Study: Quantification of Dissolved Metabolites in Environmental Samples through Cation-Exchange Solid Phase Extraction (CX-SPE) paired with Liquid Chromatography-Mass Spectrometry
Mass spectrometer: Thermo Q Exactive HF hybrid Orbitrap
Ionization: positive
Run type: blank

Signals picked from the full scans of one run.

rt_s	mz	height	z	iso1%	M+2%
331	191.129	1.4e4	-	-	-
332	106.053	9.1e4	-	-	-
332	663.453	2.0e4	-	-	-
332	381.239	1.9e4	-	-	-
332	224.092	1.5e4	-	-	-
333	114.067	3.0e4	-	-	-
333	136.994	2.1e4	-	-	-
333	524.216	1.6e4	-	-	-
333	167.082	1.5e4	-	-	-
334	226.211	2.5e4	-	-	-
334	383.134	2.1e4	-	-	-
334	443.032	1.8e4	-	-	-
334	352.321	1.7e4	-	-	-
335	113.060	2.2e4	-	-	-
335	188.128	1.7e4	-	-	-
336	163.050	6.4e4	-	-	-
336	245.113	1.9e4	-	-	-
336	198.113	1.7e4	-	-	-
336	135.102	1.6e4	-	-	-
337	164.107	2.0e4	-	-	-
337	215.103	1.9e4	-	-	-
337	153.066	1.9e4	-	-	-
337	251.223	1.8e4	-	-	-
338	105.045	1.1e5	-	-	-
338	475.143	2.0e4	-	-	-
338	504.124	2.0e4	-	-	-
338	399.347	1.9e4	-	-	-
339	128.071	2.3e4	-	-	-
339	464.993	2.1e4	-	-	-
339	250.941	2.0e4	-	-	-
339	277.155	1.7e4	-	-	-
339	157.134	1.5e4	-	-	-
339	167.045	1.5e4	-	-	-
339	88.022	1.5e4	-	-	-
340	82.066	2.1e4	-	-	-
340	137.082	1.9e4	-	-	-
340	141.102	1.8e4	-	-	-
340	708.512	2.1e4	-	-	-
340	152.118	1.8e4	-	-	-
340	82.049	1.7e4	-	-	-
340	158.118	1.6e4	-	-	-
340	182.118	1.6e4	-	-	-
341	105.074	2.1e4	-	-	-
341	227.310	1.9e4	-	-	-
341	385.197	1.7e4	-	-	-
341	101.080	1.4e4	-	-	-
342	176.118	2.1e4	-	-	-
342	416.215	2.0e4	-	-	-
343	369.102	2.3e4	-	-	-
343	300.202	1.8e4	-	-	-
343	180.113	1.5e4	-	-	-
344	105.045	1.1e5	-	-	-
344	96.058	2.4e4	-	-	-
344	391.190	2.3e4	-	-	-
344	370.234	1.6e4	-	-	-
344	443.032	1.5e4	-	-	-
345	102.067	2.6e4	-	-	-
345	113.060	2.1e4	-	-	-
345	314.018	1.9e4	-	-	-
345	234.185	1.8e4	-	-	-
345	127.050	1.8e4	-	-	-
345	89.060	1.7e4	-	-	-
345	344.228	1.6e4	-	-	-
345	167.082	1.6e4	-	-	-
346	136.051	7.0e4	-	-	-
346	126.078	3.0e4	-	-	-
346	194.104	1.8e4	-	-	-
346	226.053	1.8e4	-	-	-
346	165.139	1.7e4	-	-	-
346	103.956	1.6e4	-	-	-
346	401.207	1.5e4	-	-	-
346	222.113	1.5e4	-	-	-
347	132.066	2.9e4	-	-	-
347	355.102	2.6e4	-	-	-
347	289.249	2.3e4	-	-	-
347	340.123	2.2e4	-	-	-
347	261.160	1.8e4	-	-	-
347	174.113	1.6e4	-	-	-
347	224.092	1.5e4	-	-	-
347	184.170	1.5e4	-	-	-
348	141.066	4.7e4	-	-	-
348	156.113	2.9e4	-	-	-
348	164.118	1.6e4	-	-	-
349	109.102	2.7e4	-	-	-
349	410.374	1.7e4	-	-	-
349	189.020	1.6e4	-	-	-
350	117.103	2.4e4	-	-	-
350	256.264	2.2e4	-	-	-
350	397.398	2.1e4	-	-	-
350	406.057	2.0e4	-	-	-
350	230.118	1.8e4	-	-	-
350	244.118	1.7e4	-	-	-
351	120.056	3.8e4	-	-	-
351	314.180	2.3e4	-	-	-
351	108.081	2.1e4	-	-	-
351	140.959	2.0e4	-	-	-
351	302.138	1.9e4	-	-	-
351	136.971	1.6e4	-	-	-
351	242.284	1.6e4	-	-	-
352	96.056	5.6e4	-	-	-
352	106.066	2.2e4	-	-	-
352	150.091	2.0e4	-	-	-
352	179.064	1.7e4	-	-	-
353	163.075	3.2e4	-	-	-
353	540.535	2.8e4	-	-	-
353	235.913	2.3e4	-	-	-
353	148.112	2.1e4	-	-	-
353	134.097	2.0e4	-	-	-
353	216.124	2.0e4	-	-	-
353	135.067	1.8e4	-	-	-
353	329.171	1.6e4	-	-	-
353	680.995	1.6e4	-	-	-
353	88.022	1.5e4	-	-	-
353	197.128	1.4e4	-	-	-
354	371.327	1.9e4	-	-	-
354	105.074	1.9e4	-	-	-
354	388.254	1.8e4	-	-	-
354	180.113	1.7e4	-	-	-
354	105.034	1.7e4	-	-	-
354	147.092	1.6e4	-	-	-
355	67.030	2.1e4	-	-	-
355	281.150	2.1e4	-	-	-
355	384.978	1.9e4	-	-	-
355	108.056	1.8e4	-	-	-
355	210.185	1.7e4	-	-	-
355	153.066	1.7e4	-	-	-
356	439.211	1.9e4	-	-	-
356	128.071	1.9e4	-	-	-
357	258.243	2.0e4	-	-	-
357	464.993	1.9e4	-	-	-
357	152.107	1.8e4	-	-	-
357	536.165	1.7e4	-	-	-
357	352.047	2.5e4	-	-	-
357	146.118	2.0e4	-	-	-
357	94.053	1.9e4	-	-	-
357	152.118	1.9e4	-	-	-
357	113.060	1.8e4	-	-	-
357	475.143	1.6e4	-	-	-
357	188.128	1.6e4	-	-	-
358	126.078	3.3e4	-	-	-
358	370.234	1.8e4	-	-	-
358	493.327	1.6e4	-	-	-
359	166.050	3.7e4	-	-	-
359	134.071	3.0e4	-	-	-
359	131.082	3.0e4	-	-	-
359	227.311	2.0e4	-	-	-
359	188.032	2.0e4	-	-	-
359	443.032	2.0e4	-	-	-
359	194.129	1.8e4	-	-	-
359	288.207	1.8e4	-	-	-
359	134.097	1.7e4	-	-	-
359	370.186	1.5e4	-	-	-
359	211.169	1.4e4	-	-	-
360	319.055	1.9e4	-	-	-
360	357.967	1.7e4	-	-	-
360	245.113	1.6e4	-	-	-
360	152.071	1.5e4	-	-	-
361	177.114	2.2e4	-	-	-
361	164.107	2.1e4	-	-	-
361	228.215	1.7e4	-	-	-
361	153.066	1.6e4	-	-	-
362	138.055	1.8e4	-	-	-
362	286.202	1.5e4	-	-	-
363	86.097	2.0e4	-	-	-
363	132.066	1.8e4	-	-	-
363	216.066	1.6e4	-	-	-
364	532.439	2.0e4	-	-	-
364	165.139	1.7e4	-	-	-
365	421.233	2.1e4	-	-	-
365	180.113	2.0e4	-	-	-
365	101.108	2.0e4	-	-	-
365	148.039	1.9e4	-	-	-
365	277.155	1.8e4	-	-	-
366	288.144	2.4e4	-	-	-
366	100.087	1.6e4	-	-	-
366	240.123	1.4e4	-	-	-
367	67.030	1.9e4	-	-	-
368	105.045	1.1e5	-	-	-
368	193.159	1.8e4	-	-	-
369	114.067	2.3e4	-	-	-
369	137.082	1.9e4	-	-	-
369	113.084	1.9e4	-	-	-
369	182.118	1.8e4	-	-	-
370	139.098	2.4e4	-	-	-
370	708.511	1.9e4	-	-	-
371	97.065	2.4e4	-	-	-
371	398.994	2.0e4	-	-	-
371	261.121	1.8e4	-	-	-
371	121.076	1.8e4	-	-	-
371	370.186	1.8e4	-	-	-
371	464.993	1.7e4	-	-	-
371	214.180	1.7e4	-	-	-
371	412.992	1.6e4	-	-	-
371	331.187	1.6e4	-	-	-
371	181.109	1.6e4	-	-	-
372	289.176	1.9e4	-	-	-
373	162.055	4.5e4	-	-	-
373	680.995	1.6e4	-	-	-
373	141.102	1.5e4	-	-	-
374	152.118	1.8e4	-	-	-
374	242.284	1.7e4	-	-	-
374	452.322	1.5e4	-	-	-
374	105.045	1.1e5	-	-	-
374	122.060	2.5e4	-	-	-
374	663.453	1.7e4	-	-	-
375	170.118	3.1e4	-	-	-
375	410.184	2.3e4	-	-	-
375	94.053	2.1e4	-	-	-
375	226.053	1.9e4	-	-	-
375	136.971	1.7e4	-	-	-
375	157.134	1.6e4	-	-	-
375	461.273	1.5e4	-	-	-
375	329.171	1.4e4	-	-	-
376	290.269	6.7e4	-	-	-
376	209.129	2.4e4	-	-	-
376	222.113	2.3e4	-	-	-
376	124.112	2.0e4	-	-	-
376	392.192	1.9e4	-	-	-
376	115.051	1.6e4	-	-	-
377	504.124	2.5e4	-	-	-
377	220.169	1.6e4	-	-	-
378	182.190	1.9e4	-	-	-
378	191.129	1.8e4	-	-	-
380	121.029	2.5e4	-	-	-
380	212.164	1.6e4	-	-	-
380	84.058	1.5e4	-	-	-
381	225.033	5.3e4	-	-	-
381	198.185	2.3e4	-	-	-
381	156.102	2.2e4	-	-	-
381	406.057	2.1e4	-	-	-
381	152.071	1.9e4	-	-	-
381	289.176	1.7e4	-	-	-
381	105.034	1.6e4	-	-	-
382	230.118	2.0e4	-	-	-
383	195.027	9.7e4	-	-	-
383	150.092	2.3e4	-	-	-
383	234.185	1.8e4	-	-	-
383	140.071	1.8e4	-	-	-
384	308.197	2.1e4	-	-	-
384	164.107	2.0e4	-	-	-
384	86.097	1.7e4	-	-	-
385	114.055	3.7e4	-	-	-
385	153.077	2.6e4	-	-	-
385	345.181	2.5e4	-	-	-
385	207.124	2.4e4	-	-	-
385	371.327	2.2e4	-	-	-
385	158.118	2.1e4	-	-	-
385	410.375	1.7e4	-	-	-
385	174.113	1.6e4	-	-	-
386	105.045	1.1e5	-	-	-
386	100.087	2.3e4	-	-	-
386	657.255	2.2e4	-	-	-
386	227.310	2.0e4	-	-	-
386	163.087	2.0e4	-	-	-
386	139.018	1.8e4	-	-	-
386	210.185	1.6e4	-	-	-
386	217.107	1.5e4	-	-	-
387	194.129	2.1e4	-	-	-
387	134.097	1.7e4	-	-	-
387	176.118	1.7e4	-	-	-
387	283.166	1.6e4	-	-	-
387	432.281	1.6e4	-	-	-
388	358.163	3.2e4	-	-	-
388	84.045	2.2e4	-	-	-
388	167.118	2.0e4	-	-	-
388	506.040	1.8e4	-	-	-
388	240.142	1.8e4	-	-	-
388	388.254	1.8e4	-	-	-
388	316.175	1.7e4	-	-	-
388	220.169	1.7e4	-	-	-
389	445.667	3.0e4	-	-	-
389	153.066	2.0e4	-	-	-
389	177.114	1.9e4	-	-	-
389	189.020	1.4e4	-	-	-
390	340.123	3.1e4	-	-	-
390	158.081	2.5e4	-	-	-
390	261.121	2.3e4	-	-	-
390	132.066	2.2e4	-	-	-
390	202.108	2.2e4	-	-	-
390	82.066	1.5e4	-	-	-
391	136.051	5.4e4	-	-	-
392	475.143	2.3e4	-	-	-
392	579.688	2.2e4	-	-	-
392	227.183	2.1e4	-	-	-
392	214.180	1.6e4	-	-	-
393	88.051	2.5e4	-	-	-
393	182.118	2.2e4	-	-	-
393	252.025	1.8e4	-	-	-
393	82.049	1.6e4	-	-	-
394	503.124	6.6e4	-	-	-
394	297.192	1.9e4	-	-	-
394	314.180	1.9e4	-	-	-
394	243.134	1.8e4	-	-	-
394	95.050	1.8e4	-	-	-
394	225.123	1.8e4	-	-	-
395	105.045	1.1e5	-	-	-
395	424.186	9.3e4	-	-	-
395	461.139	3.7e4	-	-	-
395	550.709	3.2e4	-	-	-
395	505.121	3.1e4	-	-	-
395	163.017	2.5e4	-	-	-
395	140.107	2.2e4	-	-	-
395	421.233	2.2e4	-	-	-
395	318.301	2.1e4	-	-	-
395	164.118	1.9e4	-	-	-
395	121.040	1.9e4	-	-	-
395	335.159	1.8e4	-	-	-
395	277.155	1.6e4	-	-	-
395	179.064	1.6e4	-	-	-
396	474.145	3.6e4	-	-	-
396	148.112	2.2e4	-	-	-
396	222.149	1.9e4	-	-	-
396	521.218	1.4e4	-	-	-
397	315.301	3.5e4	-	-	-
397	244.264	2.5e4	-	-	-
397	280.170	1.9e4	-	-	-
397	138.969	1.7e4	-	-	-
398	210.074	5.5e4	-	-	-
398	217.107	2.0e4	-	-	-
398	86.097	1.6e4	-	-	-
399	336.148	6.0e4	-	-	-
399	394.190	3.6e4	-	-	-
399	126.055	2.3e4	-	-	-
399	154.086	2.3e4	-	-	-
399	149.060	1.8e4	-	-	-
399	304.176	1.6e4	-	-	-
400	170.081	3.1e4	-	-	-
400	61.062	2.8e4	-	-	-
400	185.129	2.0e4	-	-	-
400	302.139	1.8e4	-	-	-
400	167.118	1.7e4	-	-	-
400	246.145	1.7e4	-	-	-
401	180.113	2.0e4	-	-	-
401	218.211	2.0e4	-	-	-
401	88.022	1.8e4	-	-	-
401	108.056	1.6e4	-	-	-
402	244.118	2.3e4	-	-	-
402	181.109	1.8e4	-	-	-
402	406.057	1.4e4	-	-	-
404	410.184	2.9e4	-	-	-
404	283.165	1.5e4	-	-	-
405	344.228	2.0e4	-	-	-
405	227.308	2.0e4	-	-	-
405	164.093	1.8e4	-	-	-
405	234.185	1.5e4	-	-	-
405	287.007	1.0e5	-	-	-
405	382.201	4.2e4	-	-	-
405	669.158	3.5e4	-	-	-
405	646.174	2.7e4	-	-	-
405	145.097	2.5e4	-	-	-
405	164.107	2.4e4	-	-	-
405	150.091	2.1e4	-	-	-
405	289.176	2.0e4	-	-	-
405	468.973	2.0e4	-	-	-
405	121.076	1.9e4	-	-	-
405	366.211	1.9e4	-	-	-
405	294.134	1.7e4	-	-	-
405	515.027	1.7e4	-	-	-
405	216.124	1.6e4	-	-	-
406	195.113	2.4e4	-	-	-
406	398.265	2.2e4	-	-	-
406	170.129	1.8e4	-	-	-
406	225.123	1.8e4	-	-	-
406	261.955	1.8e4	-	-	-
406	111.075	1.6e4	-	-	-
407	420.121	1.1e5	-	-	-
407	286.249	4.3e4	-	-	-
407	680.060	2.7e4	-	-	-
407	136.076	2.0e4	-	-	-
407	240.142	2.0e4	-	-	-
408	668.157	8.6e4	-	-	-
408	506.206	3.7e4	-	-	-
408	556.661	3.4e4	-	-	-
408	137.046	2.6e4	-	-	-
408	436.343	2.4e4	-	-	-
408	662.205	1.9e4	-	-	-
408	212.165	1.7e4	-	-	-
409	105.034	1.6e4	-	-	-
410	163.050	3.8e4	-	-	-
410	451.117	2.5e4	-	-	-
410	261.160	2.3e4	-	-	-
411	422.184	8.8e4	-	-	-
411	150.113	2.9e4	-	-	-
411	182.190	2.0e4	-	-	-
411	255.207	1.8e4	-	-	-
411	208.181	1.8e4	-	-	-
411	288.144	1.7e4	-	-	-
411	388.255	1.6e4	-	-	-
412	157.134	1.8e4	-	-	-
413	61.068	1.9e4	-	-	-
413	82.053	1.7e4	-	-	-
413	67.030	1.6e4	-	-	-
414	117.103	2.6e4	-	-	-
414	114.067	2.1e4	-	-	-
414	167.118	2.0e4	-	-	-
414	91.042	1.6e4	-	-	-
415	505.221	6.8e4	-	-	-
415	249.124	4.6e4	-	-	-
415	438.179	3.8e4	-	-	-
415	162.113	2.8e4	-	-	-
